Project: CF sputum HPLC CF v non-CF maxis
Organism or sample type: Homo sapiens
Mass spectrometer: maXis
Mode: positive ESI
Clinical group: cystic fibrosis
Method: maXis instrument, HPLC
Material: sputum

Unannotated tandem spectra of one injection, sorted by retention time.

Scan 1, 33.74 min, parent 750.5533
121.1005 Th, 174 / 135.1166 Th, 165 / 164.0062 Th, 242 / 184.0731 Th, 287 / 203.1805 Th, 229 / 361.2744 Th, 1000 / 362.2731 Th, 339 / 385.2727 Th, 196 / 387.2867 Th, 485 / 390.2733 Th, 295

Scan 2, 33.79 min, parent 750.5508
164.0079 Th, 123 / 184.0726 Th, 446 / 203.1812 Th, 165 / 361.2736 Th, 1000 / 362.2751 Th, 236 / 364.2630 Th, 207 / 387.2874 Th, 411 / 390.2784 Th, 377 / 391.2792 Th, 229 / 609.5195 Th, 167

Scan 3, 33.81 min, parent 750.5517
161.1323 Th, 146 / 164.0089 Th, 170 / 184.0723 Th, 567 / 270.2331 Th, 143 / 361.2735 Th, 1000 / 362.2737 Th, 295 / 385.2665 Th, 172 / 387.2881 Th, 535 / 388.2901 Th, 137 / 390.2718 Th, 140

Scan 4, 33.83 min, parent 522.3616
64.9142 Th, 43 / 104.1067 Th, 366 / 105.1075 Th, 47 / 124.9985 Th, 70 / 133.0860 Th, 51 / 184.0740 Th, 1000 / 185.0743 Th, 137 / 339.2881 Th, 156 / 445.2708 Th, 60

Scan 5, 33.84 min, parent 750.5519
120.9662 Th, 180 / 161.1292 Th, 155 / 164.0079 Th, 339 / 184.0721 Th, 506 / 361.2725 Th, 1000 / 362.2773 Th, 422 / 387.2884 Th, 531 / 388.2957 Th, 158 / 390.2752 Th, 388 / 609.5237 Th, 177

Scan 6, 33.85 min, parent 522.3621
104.1068 Th, 393 / 105.1092 Th, 55 / 184.0736 Th, 1000 / 185.0764 Th, 84 / 339.2894 Th, 128 / 504.3501 Th, 92 / 522.3547 Th, 77

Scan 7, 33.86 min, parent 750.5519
119.0842 Th, 142 / 164.0078 Th, 270 / 184.0725 Th, 394 / 203.1810 Th, 142 / 270.9736 Th, 109 / 361.2719 Th, 1000 / 362.2779 Th, 257 / 387.2878 Th, 430 / 388.2933 Th, 122 / 390.2752 Th, 237

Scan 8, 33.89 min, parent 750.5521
121.1021 Th, 257 / 184.0732 Th, 502 / 305.2834 Th, 229 / 361.2736 Th, 1000 / 362.2805 Th, 573 / 364.2621 Th, 257 / 385.2786 Th, 241 / 387.2886 Th, 656 / 390.2772 Th, 431 / 747.5504 Th, 225

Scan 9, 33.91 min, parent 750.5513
107.0861 Th, 142 / 164.0071 Th, 214 / 184.0727 Th, 413 / 269.2234 Th, 256 / 361.2716 Th, 1000 / 362.2773 Th, 413 / 387.2917 Th, 464 / 388.2931 Th, 322 / 390.2780 Th, 319 / 609.5275 Th, 151

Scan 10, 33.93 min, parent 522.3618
104.1066 Th, 444 / 124.9983 Th, 107 / 183.0099 Th, 46 / 184.0742 Th, 1000 / 185.0767 Th, 96 / 200.9588 Th, 49 / 240.1286 Th, 49 / 339.2901 Th, 172 / 340.2919 Th, 56 / 445.2675 Th, 67

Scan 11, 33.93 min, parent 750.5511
125.1328 Th, 138 / 184.0728 Th, 283 / 269.2283 Th, 141 / 361.2759 Th, 1000 / 362.2767 Th, 617 / 385.2769 Th, 161 / 387.2863 Th, 543 / 388.2967 Th, 177 / 390.2739 Th, 338 / 703.4701 Th, 161

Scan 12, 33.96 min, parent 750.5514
149.1344 Th, 212 / 164.0089 Th, 328 / 184.0734 Th, 529 / 203.1782 Th, 252 / 361.2747 Th, 1000 / 362.2789 Th, 350 / 385.2714 Th, 314 / 387.2889 Th, 748 / 388.2928 Th, 237 / 390.2738 Th, 234
